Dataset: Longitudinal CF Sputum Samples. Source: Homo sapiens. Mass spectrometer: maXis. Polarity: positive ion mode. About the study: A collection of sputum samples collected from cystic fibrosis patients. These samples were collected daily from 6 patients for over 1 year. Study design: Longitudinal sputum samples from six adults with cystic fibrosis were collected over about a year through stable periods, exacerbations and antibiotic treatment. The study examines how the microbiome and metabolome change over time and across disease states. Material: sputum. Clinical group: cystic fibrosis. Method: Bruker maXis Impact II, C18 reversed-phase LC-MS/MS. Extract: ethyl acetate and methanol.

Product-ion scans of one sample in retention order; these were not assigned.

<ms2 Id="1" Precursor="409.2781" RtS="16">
<ions>
<pt moz="164.9674" ab="31"/>
<pt moz="176.1071" ab="66"/>
<pt moz="226.0934" ab="24"/>
<pt moz="233.1487" ab="30"/>
<pt moz="349.2634" ab="92"/>
<pt moz="409.2772" ab="1000"/>
</ions>
</ms2>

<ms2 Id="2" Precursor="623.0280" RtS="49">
<ions>
<pt moz="393.9682" ab="253"/>
<pt moz="477.9821" ab="255"/>
<pt moz="540.0073" ab="720"/>
<pt moz="558.0162" ab="288"/>
<pt moz="623.0284" ab="1000"/>
</ions>
</ms2>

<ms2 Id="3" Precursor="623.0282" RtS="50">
<ions>
<pt moz="415.9728" ab="179"/>
<pt moz="477.9938" ab="196"/>
<pt moz="540.0093" ab="433"/>
<pt moz="558.0229" ab="188"/>
<pt moz="623.0324" ab="1000"/>
</ions>
</ms2>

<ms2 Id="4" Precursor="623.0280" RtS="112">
<ions>
<pt moz="165.0031" ab="305"/>
<pt moz="292.9216" ab="256"/>
<pt moz="311.7033" ab="166"/>
<pt moz="373.9741" ab="215"/>
<pt moz="391.9758" ab="210"/>
<pt moz="393.9593" ab="188"/>
<pt moz="435.7245" ab="379"/>
<pt moz="476.0295" ab="232"/>
<pt moz="477.9936" ab="330"/>
<pt moz="506.8371" ab="188"/>
<pt moz="513.8839" ab="273"/>
<pt moz="518.8430" ab="229"/>
<pt moz="539.9949" ab="311"/>
<pt moz="558.0162" ab="657"/>
<pt moz="564.7300" ab="262"/>
<pt moz="623.0259" ab="1000"/>
</ions>
</ms2>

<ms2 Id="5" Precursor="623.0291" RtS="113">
<ions>
<pt moz="85.0509" ab="275"/>
<pt moz="103.0182" ab="112"/>
<pt moz="243.9336" ab="171"/>
<pt moz="288.9341" ab="220"/>
<pt moz="290.0036" ab="136"/>
<pt moz="311.9484" ab="114"/>
<pt moz="342.9201" ab="153"/>
<pt moz="351.9592" ab="200"/>
<pt moz="373.9634" ab="126"/>
<pt moz="393.9678" ab="145"/>
<pt moz="395.9848" ab="255"/>
<pt moz="398.8195" ab="122"/>
<pt moz="455.9891" ab="165"/>
<pt moz="475.9979" ab="128"/>
<pt moz="477.9936" ab="230"/>
<pt moz="540.0039" ab="540"/>
<pt moz="540.9970" ab="118"/>
<pt moz="562.7132" ab="198"/>
<pt moz="582.7250" ab="116"/>
<pt moz="620.7050" ab="149"/>
<pt moz="623.0274" ab="1000"/>
</ions>
</ms2>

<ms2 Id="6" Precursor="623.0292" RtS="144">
<ions>
<pt moz="149.9708" ab="500"/>
<pt moz="167.0327" ab="289"/>
<pt moz="203.0555" ab="261"/>
<pt moz="240.9819" ab="422"/>
<pt moz="247.9269" ab="367"/>
<pt moz="247.9896" ab="445"/>
<pt moz="248.9257" ab="330"/>
<pt moz="264.9266" ab="417"/>
<pt moz="271.9621" ab="335"/>
<pt moz="288.9287" ab="372"/>
<pt moz="334.8669" ab="298"/>
<pt moz="366.8346" ab="555"/>
<pt moz="386.8718" ab="376"/>
<pt moz="396.8585" ab="509"/>
<pt moz="409.8828" ab="321"/>
<pt moz="413.9767" ab="514"/>
<pt moz="455.9802" ab="665"/>
<pt moz="476.0077" ab="651"/>
<pt moz="477.9955" ab="743"/>
<pt moz="478.0493" ab="321"/>
<pt moz="478.1638" ab="454"/>
<pt moz="496.8821" ab="280"/>
<pt moz="500.5682" ab="472"/>
<pt moz="516.8909" ab="266"/>
<pt moz="540.0026" ab="1000"/>
<pt moz="541.0045" ab="449"/>
<pt moz="558.0097" ab="986"/>
<pt moz="559.0535" ab="495"/>
<pt moz="623.0269" ab="816"/>
</ions>
</ms2>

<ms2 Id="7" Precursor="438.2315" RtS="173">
<ions>
<pt moz="91.9926" ab="336"/>
<pt moz="110.0746" ab="284"/>
<pt moz="155.0470" ab="318"/>
<pt moz="155.0819" ab="226"/>
<pt moz="162.1068" ab="432"/>
<pt moz="172.0636" ab="274"/>
<pt moz="183.1530" ab="216"/>
<pt moz="185.0913" ab="236"/>
<pt moz="186.0875" ab="274"/>
<pt moz="191.9682" ab="267"/>
<pt moz="200.1020" ab="586"/>
<pt moz="208.1055" ab="250"/>
<pt moz="211.0644" ab="288"/>
<pt moz="211.1416" ab="295"/>
<pt moz="228.1073" ab="301"/>
<pt moz="231.0984" ab="219"/>
<pt moz="235.1177" ab="216"/>
<pt moz="244.1642" ab="195"/>
<pt moz="245.1896" ab="250"/>
<pt moz="308.8743" ab="205"/>
<pt moz="309.1876" ab="195"/>
<pt moz="310.2227" ab="445"/>
<pt moz="319.0656" ab="480"/>
<pt moz="324.1003" ab="243"/>
<pt moz="325.1451" ab="209"/>
<pt moz="332.1772" ab="229"/>
<pt moz="349.1583" ab="253"/>
<pt moz="358.0654" ab="260"/>
<pt moz="358.1865" ab="298"/>
<pt moz="378.2219" ab="336"/>
<pt moz="380.2502" ab="346"/>
<pt moz="397.2893" ab="301"/>
<pt moz="411.2357" ab="281"/>
<pt moz="422.7304" ab="339"/>
<pt moz="438.2301" ab="1000"/>
</ions>
</ms2>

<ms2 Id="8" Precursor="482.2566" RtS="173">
<ions>
<pt moz="136.0804" ab="394"/>
<pt moz="143.0483" ab="370"/>
<pt moz="172.0721" ab="382"/>
<pt moz="180.0647" ab="398"/>
<pt moz="181.1001" ab="406"/>
<pt moz="187.1082" ab="339"/>
<pt moz="191.0490" ab="287"/>
<pt moz="199.1017" ab="231"/>
<pt moz="223.1229" ab="251"/>
<pt moz="238.0935" ab="231"/>
<pt moz="238.1366" ab="279"/>
<pt moz="241.1388" ab="307"/>
<pt moz="246.9856" ab="335"/>
<pt moz="249.1694" ab="366"/>
<pt moz="252.1248" ab="374"/>
<pt moz="257.1265" ab="287"/>
<pt moz="268.0794" ab="550"/>
<pt moz="284.0139" ab="231"/>
<pt moz="301.0669" ab="235"/>
<pt moz="308.2072" ab="287"/>
<pt moz="310.9322" ab="227"/>
<pt moz="312.0348" ab="462"/>
<pt moz="314.0047" ab="303"/>
<pt moz="339.1751" ab="263"/>
<pt moz="341.9579" ab="518"/>
<pt moz="349.1570" ab="390"/>
<pt moz="352.1824" ab="283"/>
<pt moz="364.9164" ab="346"/>
<pt moz="374.1300" ab="303"/>
<pt moz="392.9619" ab="271"/>
<pt moz="412.6741" ab="299"/>
<pt moz="430.7292" ab="378"/>
<pt moz="441.7991" ab="387"/>
<pt moz="472.7526" ab="478"/>
<pt moz="482.2598" ab="1000"/>
</ions>
</ms2>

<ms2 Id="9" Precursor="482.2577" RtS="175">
<ions>
<pt moz="81.0371" ab="384"/>
<pt moz="136.0726" ab="332"/>
<pt moz="141.0622" ab="253"/>
<pt moz="148.0636" ab="638"/>
<pt moz="160.0422" ab="253"/>
<pt moz="183.0752" ab="454"/>
<pt moz="225.1246" ab="423"/>
<pt moz="229.1497" ab="1000"/>
<pt moz="230.1486" ab="354"/>
<pt moz="238.9191" ab="476"/>
<pt moz="241.0431" ab="336"/>
<pt moz="258.1227" ab="306"/>
<pt moz="267.1094" ab="297"/>
<pt moz="274.9404" ab="371"/>
<pt moz="290.8712" ab="253"/>
<pt moz="295.1207" ab="371"/>
<pt moz="305.0849" ab="511"/>
<pt moz="318.0807" ab="297"/>
<pt moz="352.1850" ab="262"/>
<pt moz="360.9634" ab="371"/>
<pt moz="364.1607" ab="314"/>
<pt moz="364.1847" ab="280"/>
<pt moz="373.2226" ab="336"/>
<pt moz="380.2299" ab="323"/>
<pt moz="381.0649" ab="314"/>
<pt moz="382.0449" ab="310"/>
<pt moz="390.1895" ab="345"/>
<pt moz="411.1397" ab="423"/>
<pt moz="424.9118" ab="410"/>
<pt moz="466.1567" ab="441"/>
<pt moz="474.1612" ab="341"/>
<pt moz="476.5562" ab="367"/>
<pt moz="479.6539" ab="319"/>
<pt moz="480.2314" ab="301"/>
</ions>
</ms2>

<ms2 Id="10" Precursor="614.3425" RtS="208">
<ions>
<pt moz="136.0973" ab="67"/>
<pt moz="137.1040" ab="58"/>
<pt moz="145.0963" ab="53"/>
<pt moz="155.0819" ab="61"/>
<pt moz="165.0562" ab="55"/>
<pt moz="186.1300" ab="69"/>
<pt moz="195.1599" ab="63"/>
<pt moz="198.0933" ab="53"/>
<pt moz="213.1632" ab="55"/>
<pt moz="217.0770" ab="72"/>
<pt moz="229.1517" ab="54"/>
<pt moz="233.1024" ab="55"/>
<pt moz="238.1193" ab="60"/>
<pt moz="244.0490" ab="59"/>
<pt moz="247.1011" ab="53"/>
<pt moz="250.0872" ab="61"/>
<pt moz="251.1065" ab="59"/>
<pt moz="272.1789" ab="63"/>
<pt moz="278.1558" ab="66"/>
<pt moz="286.0940" ab="72"/>
<pt moz="288.1563" ab="53"/>
<pt moz="307.1911" ab="69"/>
<pt moz="329.1421" ab="70"/>
<pt moz="371.6904" ab="55"/>
<pt moz="428.0932" ab="53"/>
<pt moz="440.6996" ab="53"/>
<pt moz="447.1975" ab="80"/>
<pt moz="457.2470" ab="62"/>
<pt moz="464.6917" ab="62"/>
<pt moz="478.2776" ab="79"/>
<pt moz="482.1407" ab="58"/>
<pt moz="540.9373" ab="65"/>
<pt moz="541.5244" ab="91"/>
<pt moz="565.3115" ab="81"/>
<pt moz="572.8502" ab="70"/>
<pt moz="614.3430" ab="1000"/>
</ions>
</ms2>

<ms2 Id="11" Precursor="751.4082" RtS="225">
<ions>
<pt moz="148.0599" ab="82"/>
<pt moz="158.1222" ab="83"/>
<pt moz="187.1075" ab="1000"/>
<pt moz="215.1420" ab="92"/>
<pt moz="280.1422" ab="95"/>
<pt moz="288.1506" ab="179"/>
<pt moz="317.1197" ab="83"/>
<pt moz="383.2342" ab="80"/>
<pt moz="482.3033" ab="84"/>
<pt moz="526.3441" ab="76"/>
<pt moz="551.7817" ab="125"/>
<pt moz="552.5928" ab="89"/>
<pt moz="560.2250" ab="79"/>
<pt moz="570.2902" ab="76"/>
<pt moz="591.4132" ab="306"/>
<pt moz="592.4156" ab="185"/>
<pt moz="618.5580" ab="91"/>
<pt moz="621.1630" ab="94"/>
<pt moz="640.8301" ab="84"/>
<pt moz="654.3757" ab="93"/>
<pt moz="654.5521" ab="106"/>
<pt moz="656.8000" ab="84"/>
<pt moz="658.3598" ab="209"/>
<pt moz="659.2347" ab="98"/>
<pt moz="659.3566" ab="129"/>
<pt moz="659.8566" ab="89"/>
<pt moz="694.6375" ab="78"/>
<pt moz="695.0026" ab="90"/>
<pt moz="713.3795" ab="108"/>
<pt moz="713.6853" ab="79"/>
<pt moz="715.2160" ab="79"/>
<pt moz="742.4278" ab="91"/>
<pt moz="742.9089" ab="130"/>
<pt moz="749.3686" ab="99"/>
<pt moz="749.5141" ab="872"/>
<pt moz="751.4169" ab="237"/>
</ions>
</ms2>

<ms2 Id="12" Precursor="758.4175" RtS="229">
<ions>
<pt moz="187.1070" ab="1000"/>
<pt moz="188.1105" ab="204"/>
<pt moz="198.1199" ab="118"/>
<pt moz="213.1683" ab="109"/>
<pt moz="226.0807" ab="96"/>
<pt moz="279.1420" ab="105"/>
<pt moz="281.1222" ab="93"/>
<pt moz="288.1514" ab="275"/>
<pt moz="289.1510" ab="132"/>
<pt moz="343.1603" ab="125"/>
<pt moz="355.1151" ab="87"/>
<pt moz="401.2357" ab="166"/>
<pt moz="524.2662" ab="123"/>
<pt moz="544.8032" ab="91"/>
<pt moz="573.0533" ab="88"/>
<pt moz="579.8193" ab="91"/>
<pt moz="615.3362" ab="170"/>
<pt moz="627.0283" ab="87"/>
<pt moz="627.1425" ab="100"/>
<pt moz="634.2844" ab="117"/>
<pt moz="634.5185" ab="99"/>
<pt moz="643.3492" ab="101"/>
<pt moz="656.3555" ab="171"/>
<pt moz="656.8695" ab="181"/>
<pt moz="665.3646" ab="319"/>
<pt moz="665.8697" ab="221"/>
<pt moz="666.3714" ab="189"/>
<pt moz="667.1324" ab="103"/>
<pt moz="676.1129" ab="104"/>
<pt moz="682.4816" ab="102"/>
<pt moz="695.5574" ab="108"/>
<pt moz="725.2858" ab="87"/>
<pt moz="737.9144" ab="127"/>
<pt moz="755.4305" ab="130"/>
<pt moz="756.3655" ab="110"/>
<pt moz="758.4194" ab="517"/>
</ions>
</ms2>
